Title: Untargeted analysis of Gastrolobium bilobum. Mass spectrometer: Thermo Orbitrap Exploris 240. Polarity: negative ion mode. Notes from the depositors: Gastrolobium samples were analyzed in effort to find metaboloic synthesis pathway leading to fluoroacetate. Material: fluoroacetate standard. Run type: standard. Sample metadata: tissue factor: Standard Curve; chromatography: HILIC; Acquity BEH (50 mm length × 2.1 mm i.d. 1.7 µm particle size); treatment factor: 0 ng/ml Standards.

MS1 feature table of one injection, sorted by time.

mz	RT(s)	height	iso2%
353.1639	46	2.6e4	-
63.9927	46	2.9e4	-
304.0861	46	2.9e4	-
250.0479	46	2.5e4	-
316.9206	46	2.8e4	-
262.9076	46	2.8e4	-
144.9161	47	3.3e4	-
79.0176	47	2.5e4	-
356.1603	47	8.2e4	-
286.9119	47	2.5e4	-
449.1503	47	2.6e4	-
333.8994	47	2.4e4	-
197.0431	47	3.1e4	-
218.8765	47	3.1e4	-
273.8829	47	2.9e4	-
134.0473	47	4.8e4	-
97.9650	47	2.7e4	-
96.0203	48	3.7e4	-
233.9725	48	3.5e4	-
194.9886	48	3.0e4	-
206.9216	48	2.9e4	-
310.8416	48	2.4e4	-
226.9092	48	2.9e4	-
289.9018	48	2.5e4	-
173.0456	48	3.5e4	-
316.9480	48	3.0e4	-
379.1565	48	2.7e4	-
332.8954	49	2.8e4	-
262.9076	49	2.7e4	-
349.9111	49	2.6e4	-
156.0183	49	2.9e4	-
265.9120	49	3.2e4	-
202.9063	49	3.1e4	-
180.8421	49	4.3e4	-
238.8930	49	2.4e4	-
144.9918	49	2.6e4	-
144.9159	49	2.9e4	-
119.9470	50	1.8e5	-
178.8152	50	5.3e4	-
213.7840	50	4.5e4	-
211.7862	50	2.7e4	-
197.8899	50	2.7e4	-
213.9371	50	2.6e4	-
300.9197	50	2.4e4	-
178.8441	50	4.8e4	-
165.8945	50	3.1e4	-
184.9159	50	2.4e4	-
78.9189	50	2.8e4	-
265.9506	50	3.7e4	-
262.9760	50	3.1e4	-
189.8578	50	2.7e4	-
218.8764	50	2.4e4	-
176.8174	50	3.9e4	-
215.7815	50	3.7e4	-
80.9169	50	3.5e4	-
118.9307	50	3.3e4	-
396.1464	50	3.1e4	-
329.8104	50	3.0e4	-
180.8129	50	2.8e4	-
129.0194	51	2.8e4	-
121.0394	51	3.1e4	-
228.0001	51	2.5e4	-
355.0096	51	3.9e4	-
184.9843	51	3.2e4	-
97.9650	51	2.7e4	-
317.8305	51	2.4e4	-
305.2158	51	2.4e4	-
367.9064	51	3.1e4	-
440.1357	51	2.7e4	-
236.0048	51	6.2e4	-
140.9861	51	3.4e4	-
237.0252	51	3.0e4	-
298.1564	51	2.4e4	-
82.0285	52	3.2e4	-
134.0347	52	2.8e4	-
174.9263	52	2.5e4	-
305.0126	52	1.3e5	-
99.0088	52	3.9e4	-
255.0188	52	3.2e4	-
209.0853	52	3.6e4	-
217.1194	52	2.7e4	-
156.0183	52	2.7e4	-
286.9121	52	2.5e4	-
226.9964	52	2.3e5	-
75.0088	52	5.9e4	-
120.0316	52	1.6e5	-
173.0092	52	3.7e4	-
159.8869	52	2.9e4	-
97.9650	52	2.5e4	-
237.9501	52	2.5e4	-
294.8310	53	2.5e4	-
328.8103	53	9.6e4	-
290.9450	53	3.4e4	-
332.8835	53	2.6e4	-
234.0344	53	2.5e4	-
332.9219	53	2.4e4	-
254.9057	53	2.4e4	-
314.8788	53	3.4e4	-
196.9470	53	2.6e4	-
66.0098	53	7.8e4	-
227.0545	53	4.4e4	-
265.9505	53	2.4e4	-
262.9076	54	2.8e4	-
144.9160	54	2.7e4	-
197.8900	54	2.5e4	-
333.8991	54	2.4e4	-
162.9137	54	2.9e4	-
440.1358	54	2.7e4	-
173.0456	54	2.5e4	-
100.9293	54	3.2e4	-
305.8762	54	2.8e4	-
63.9926	54	2.5e4	-
172.9858	55	3.6e4	-
258.9157	55	3.4e4	-
217.1195	55	2.9e4	-
145.0394	55	2.4e4	-
144.9598	55	4.6e4	-
201.9575	55	2.7e4	-
146.9830	55	3.3e4	-
468.1674	55	3.1e4	-
280.8986	55	2.6e4	-
229.9524	55	6.3e4	-
227.9066	55	3.5e4	-
189.9760	55	3.1e4	-
286.9120	55	3.0e4	-
201.0382	55	2.9e4	-
250.0479	55	2.5e4	-
157.0118	55	1.3e5	-
332.8956	55	2.7e4	-
186.9341	55	2.6e4	-
204.9318	55	3.0e4	-
332.8835	55	2.9e4	-
145.0507	55	2.6e4	-
243.9680	56	2.4e5	-
304.0860	56	3.1e4	-
171.9469	56	2.2e5	-
317.8305	56	2.8e4	-
118.9268	56	2.6e4	-
192.9114	56	3.3e4	-
100.9290	56	3.2e4	-
265.9721	56	3.2e4	-
289.9018	56	2.7e4	-
206.9218	56	2.5e4	-
174.0020	56	1.4e5	-
245.8750	56	7.3e4	-
189.9498	56	4.8e4	-
162.8391	57	2.6e4	-
144.9161	57	3.4e4	-
468.1670	57	2.5e4	-
217.1194	57	2.9e4	-
66.0098	57	7.2e4	-
162.9137	57	3.0e4	-
172.9470	57	2.8e4	-
63.9927	57	2.5e4	-
244.9687	57	3.3e4	-
332.8956	57	3.0e4	-
317.8306	57	2.4e4	-
224.9993	58	3.0e4	-
289.9020	58	2.9e4	-
316.9481	58	2.5e4	-
384.1920	58	7.7e4	-
227.0581	58	4.9e4	-
259.8163	58	3.3e4	-
223.9001	58	3.6e4	-
160.0378	58	3.3e4	-
174.8871	58	3.1e4	-
121.0394	58	2.9e4	-
329.8104	58	3.0e4	-
147.0186	58	2.7e4	-
256.9371	59	2.6e4	-
98.9392	59	2.4e5	-
223.9789	59	3.0e4	-
227.0535	59	3.3e4	-
222.9627	59	3.2e4	-
367.9065	59	2.7e4	-
262.9077	59	2.6e4	-
170.8333	59	2.5e4	-
201.9969	59	2.5e5	-
257.9474	59	5.4e4	-
284.9321	59	3.7e4	-
174.9780	59	4.1e4	-
217.9448	59	5.4e4	-
353.1638	59	2.5e4	-
185.0068	60	5.8e4	-
217.9709	60	4.2e4	-
206.9887	60	4.2e4	-
118.0227	60	3.0e4	-
383.1896	60	2.4e5	-
440.1359	60	3.0e4	-
79.0176	60	3.0e4	-
184.9159	60	2.5e4	-
449.1500	60	4.5e4	-
236.8304	60	3.1e4	-
196.9470	60	2.6e4	-
317.1118	60	4.5e4	-
334.8918	60	4.3e4	-
140.9861	60	2.7e4	-
195.8109	60	4.2e4	-
219.8723	60	3.2e4	-
265.9506	60	3.2e4	-
